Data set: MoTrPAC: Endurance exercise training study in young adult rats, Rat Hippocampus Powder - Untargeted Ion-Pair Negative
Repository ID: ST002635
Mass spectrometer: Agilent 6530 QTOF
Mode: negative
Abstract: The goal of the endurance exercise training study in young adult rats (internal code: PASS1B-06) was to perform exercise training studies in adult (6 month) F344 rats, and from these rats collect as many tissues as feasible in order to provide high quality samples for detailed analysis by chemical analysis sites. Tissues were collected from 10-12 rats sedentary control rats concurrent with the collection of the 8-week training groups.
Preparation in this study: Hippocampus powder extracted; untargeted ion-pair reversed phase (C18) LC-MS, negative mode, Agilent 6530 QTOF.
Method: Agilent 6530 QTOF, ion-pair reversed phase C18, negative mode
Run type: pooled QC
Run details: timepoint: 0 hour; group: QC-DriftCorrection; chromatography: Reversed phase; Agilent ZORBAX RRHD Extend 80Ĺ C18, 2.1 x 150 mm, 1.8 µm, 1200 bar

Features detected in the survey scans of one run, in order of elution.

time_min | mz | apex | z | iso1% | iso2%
7.60 | 221.031 | 1.5e3 | - | - | -
7.60 | 533.002 | 1.2e3 | - | - | -
7.60 | 171.986 | 1.1e3 | - | - | -
7.60 | 498.984 | 9.8e2 | - | - | -
7.62 | 59.015 | 1.9e3 | - | - | -
7.62 | 346.296 | 1.3e3 | - | - | -
7.62 | 572.984 | 1.3e3 | 1 | 47 | -
7.62 | 473.023 | 1.1e3 | - | - | -
7.62 | 374.991 | 1.0e3 | - | - | -
7.62 | 134.895 | 9.6e2 | - | - | -
7.63 | 116.929 | 4.1e3 | - | - | -
7.63 | 505.000 | 1.9e3 | - | - | -
7.63 | 422.998 | 1.8e3 | - | - | -
7.63 | 100.934 | 1.1e3 | - | - | -
7.63 | 536.174 | 1.0e3 | - | - | -
7.63 | 119.948 | 9.7e2 | - | - | -
7.65 | 132.924 | 2.2e3 | - | - | -
7.65 | 115.921 | 1.5e3 | - | - | -
7.65 | 456.995 | 1.4e3 | - | - | -
7.65 | 1062.018 | 1.0e3 | - | - | -
7.65 | 296.184 | 1.0e3 | - | - | -
7.67 | 463.013 | 1.7e3 | - | - | -
7.67 | 580.986 | 1.3e3 | - | - | -
7.67 | 400.079 | 1.2e3 | - | - | -
7.67 | 480.987 | 1.1e3 | - | - | -
7.67 | 571.028 | 9.8e2 | - | - | -
7.68 | 378.098 | 4.4e3 | - | - | -
7.68 | 445.010 | 2.7e3 | - | - | -
7.68 | 704.118 | 1.7e3 | - | - | -
7.68 | 217.003 | 1.6e3 | - | - | -
7.68 | 608.118 | 1.6e3 | - | - | -
7.68 | 587.008 | 1.5e3 | - | - | -
7.68 | 381.010 | 1.2e3 | - | - | -
7.68 | 682.973 | 1.2e3 | - | - | -
7.70 | 638.127 | 3.7e3 | 1 | 24 | -
7.70 | 325.015 | 3.6e3 | - | - | -
7.70 | 607.026 | 2.5e3 | - | - | -
7.70 | 1040.039 | 2.5e3 | - | - | -
7.70 | 660.109 | 1.4e3 | - | - | -
7.70 | 303.035 | 1.3e3 | - | - | -
7.70 | 956.973 | 1.0e3 | - | - | -
7.70 | 685.000 | 1.0e3 | - | - | -
7.72 | 585.043 | 2.8e3 | 1 | 25 | -
7.72 | 489.039 | 2.5e3 | - | - | -
7.72 | 602.999 | 2.1e3 | - | - | -
7.72 | 527.011 | 1.8e3 | - | - | -
7.72 | 423.026 | 1.4e3 | - | - | -
7.72 | 496.192 | 1.2e3 | - | - | -
7.72 | 563.060 | 1.1e3 | - | - | -
7.73 | 541.034 | 3.6e3 | - | - | -
7.73 | 438.994 | 2.7e3 | - | - | -
7.73 | 363.008 | 2.5e3 | - | - | -
7.73 | 823.045 | 1.7e3 | - | - | -
7.73 | 516.995 | 1.6e3 | - | - | -
7.73 | 889.036 | 1.2e3 | - | - | -
7.73 | 726.991 | 9.6e2 | - | - | -
7.75 | 451.003 | 3.3e3 | - | - | -
7.75 | 520.995 | 1.9e3 | - | - | -
7.75 | 801.060 | 1.5e3 | - | - | -
7.75 | 733.012 | 1.5e3 | - | - | -
7.75 | 563.014 | 1.3e3 | - | - | -
7.75 | 638.999 | 1.2e3 | - | - | -
7.75 | 570.959 | 1.1e3 | - | - | -
7.77 | 429.020 | 4.0e3 | - | - | -
7.77 | 96.970 | 2.2e3 | - | - | -
7.77 | 168.991 | 1.9e3 | - | - | -
7.77 | 78.960 | 1.8e3 | - | - | -
7.77 | 548.094 | 1.6e3 | - | - | -
7.77 | 711.031 | 1.6e3 | - | - | -
7.77 | 993.040 | 1.4e3 | - | - | -
7.77 | 594.971 | 1.0e3 | - | - | -
7.77 | 472.984 | 1.0e3 | - | - | -
7.78 | 360.971 | 1.6e3 | - | - | -
7.78 | 535.979 | 1.3e3 | - | - | -
7.78 | 924.990 | 1.0e3 | - | - | -
7.78 | 903.004 | 9.8e2 | - | - | -
7.80 | 338.989 | 1.8e3 | - | - | -
7.82 | 268.916 | 3.7e3 | - | - | -
7.82 | 552.951 | 1.0e3 | - | - | -
7.83 | 599.985 | 2.5e3 | - | - | -
7.83 | 797.019 | 2.3e3 | - | - | -
7.83 | 536.989 | 1.9e3 | - | - | -
7.83 | 724.994 | 1.2e3 | - | - | -
7.83 | 702.133 | 1.0e3 | - | - | -
7.83 | 621.007 | 1.0e3 | - | - | -
7.83 | 575.029 | 9.9e2 | - | - | -
7.85 | 605.040 | 4.0e3 | 1 | 25 | -
7.85 | 685.010 | 3.1e3 | - | - | -
7.85 | 553.047 | 2.3e3 | - | - | -
7.85 | 775.035 | 2.1e3 | - | - | -
7.85 | 627.066 | 1.8e3 | - | - | -
7.85 | 1121.051 | 1.8e3 | 1 | 47 | -
7.85 | 855.004 | 1.8e3 | - | - | -
7.85 | 509.015 | 1.6e3 | - | - | -
7.85 | 1052.996 | 1.5e3 | - | - | -
7.85 | 627.020 | 1.3e3 | - | - | -
7.85 | 442.985 | 1.2e3 | - | - | -
7.85 | 606.983 | 1.2e3 | - | - | -
7.85 | 612.984 | 1.1e3 | - | - | -
7.85 | 1143.034 | 9.7e2 | - | - | -
7.87 | 929.074 | 4.5e3 | 1 | 37 | 20
7.87 | 449.056 | 3.6e3 | - | - | -
7.87 | 1185.059 | 3.4e3 | 1 | 38 | -
7.87 | 1163.076 | 3.3e3 | - | - | -
7.87 | 1031.026 | 2.8e3 | 1 | 36 | 26
7.87 | 427.013 | 2.6e3 | - | - | -
7.87 | 405.031 | 2.6e3 | - | - | -
7.87 | 706.993 | 2.5e3 | - | - | -
7.87 | 1009.045 | 2.5e3 | 1 | 50 | -
7.87 | 946.009 | 1.8e3 | - | - | -
7.87 | 959.002 | 1.4e3 | 1 | 40 | -
7.87 | 1099.068 | 1.2e3 | - | - | -
7.87 | 560.199 | 1.0e3 | - | - | -
7.88 | 754.023 | 4.1e3 | 1 | 32 | -
7.88 | 422.954 | 4.1e3 | - | - | -
7.88 | 951.057 | 4.0e3 | 1 | 36 | -
7.88 | 691.026 | 3.0e3 | 1 | 39 | -
7.88 | 502.999 | 2.2e3 | - | - | -
7.88 | 767.022 | 2.1e3 | 1 | 43 | -
7.88 | 789.004 | 2.1e3 | - | - | -
7.88 | 1113.037 | 1.8e3 | - | - | -
7.88 | 769.990 | 1.4e3 | 1 | 52 | -
7.88 | 524.984 | 1.4e3 | - | - | -
7.88 | 1053.011 | 1.4e3 | 1 | 54 | -
7.88 | 530.992 | 1.4e3 | - | - | -
7.88 | 745.029 | 1.3e3 | - | - | -
7.88 | 939.995 | 1.2e3 | - | - | -
7.88 | 486.967 | 1.2e3 | - | - | -
7.88 | 1037.044 | 1.2e3 | - | - | -
7.88 | 527.958 | 1.0e3 | - | - | -
7.88 | 1094.020 | 9.8e2 | - | - | -
7.90 | 420.998 | 4.5e3 | 1 | 16 | -
7.90 | 429.988 | 2.5e3 | - | - | -
7.90 | 1100.042 | 2.2e3 | - | - | -
7.90 | 492.982 | 1.8e3 | - | - | -
7.90 | 748.002 | 1.3e3 | - | - | -
7.90 | 967.015 | 1.1e3 | - | - | -
7.90 | 505.977 | 9.8e2 | - | - | -
7.90 | 768.964 | 9.4e2 | - | - | -
7.92 | 61.989 | 4.4e3 | - | - | -
7.92 | 1116.005 | 1.2e3 | - | - | -
7.97 | 1093.057 | 2.2e3 | - | - | -
7.98 | 817.018 | 3.8e3 | - | - | -
7.98 | 1035.084 | 2.1e3 | - | - | -
8.00 | 833.019 | 2.5e3 | - | - | -
8.00 | 697.094 | 1.7e3 | - | - | -
8.00 | 830.014 | 1.7e3 | - | - | -
8.00 | 1088.605 | 1.3e3 | - | - | -
8.02 | 918.066 | 1.9e3 | - | - | -
8.02 | 446.940 | 1.8e3 | - | - | -
8.02 | 911.069 | 1.2e3 | - | - | -
8.02 | 790.998 | 1.1e3 | - | - | -
8.02 | 78.955 | 1.1e3 | - | - | -
8.02 | 797.082 | 1.1e3 | - | - | -
8.03 | 1080.590 | 3.4e3 | - | - | -
8.03 | 918.042 | 1.5e3 | - | - | -
8.03 | 1103.569 | 9.7e2 | - | - | -
8.08 | 817.058 | 4.3e3 | - | - | -
8.08 | 754.061 | 2.9e3 | - | - | -
8.08 | 466.035 | 2.6e3 | - | - | -
8.08 | 848.037 | 2.4e3 | - | - | -
8.08 | 826.049 | 2.2e3 | - | - | -
8.08 | 734.084 | 1.4e3 | - | - | -
8.08 | 811.043 | 1.3e3 | - | - | -
8.08 | 791.051 | 1.2e3 | - | - | -
8.08 | 902.617 | 1.1e3 | - | - | -
8.08 | 839.039 | 1.1e3 | - | - | -
8.08 | 830.055 | 9.6e2 | - | - | -
8.10 | 432.016 | 1.8e3 | - | - | -
8.10 | 867.049 | 1.6e3 | - | - | -
8.10 | 854.049 | 1.2e3 | - | - | -
8.10 | 834.059 | 1.1e3 | - | - | -
8.10 | 422.998 | 1.1e3 | - | - | -
8.10 | 957.968 | 1.0e3 | - | - | -
8.10 | 785.043 | 1.0e3 | - | - | -
8.12 | 532.005 | 1.7e3 | - | - | -
8.12 | 1084.123 | 1.1e3 | - | - | -
8.12 | 482.006 | 9.5e2 | - | - | -
8.13 | 699.073 | 1.5e3 | - | - | -
8.13 | 721.054 | 1.2e3 | - | - | -
8.13 | 684.062 | 1.0e3 | - | - | -
8.25 | 1051.947 | 1.1e3 | - | - | -
8.27 | 463.010 | 1.3e3 | - | - | -
8.27 | 59.015 | 1.2e3 | - | - | -
8.32 | 513.256 | 1.3e3 | - | - | -
8.35 | 130.945 | 1.5e3 | - | - | -
8.35 | 611.144 | 1.0e3 | - | - | -
8.37 | 116.929 | 1.1e3 | - | - | -
8.40 | 505.001 | 1.2e3 | - | - | -
8.42 | 658.261 | 1.3e3 | 1 | 36 | -
8.45 | 473.260 | 1.1e3 | - | - | -
8.47 | 732.079 | 1.9e3 | - | - | -
8.48 | 1056.185 | 4.6e3 | 1 | 40 | -
8.48 | 461.997 | 2.2e3 | - | - | -
8.48 | 718.107 | 1.9e3 | - | - | -
8.48 | 516.051 | 1.9e3 | - | - | -
8.48 | 670.091 | 1.8e3 | - | - | -
8.48 | 907.610 | 1.7e3 | - | - | -
8.48 | 814.074 | 1.6e3 | - | - | -
8.48 | 65.232 | 1.6e3 | - | - | -
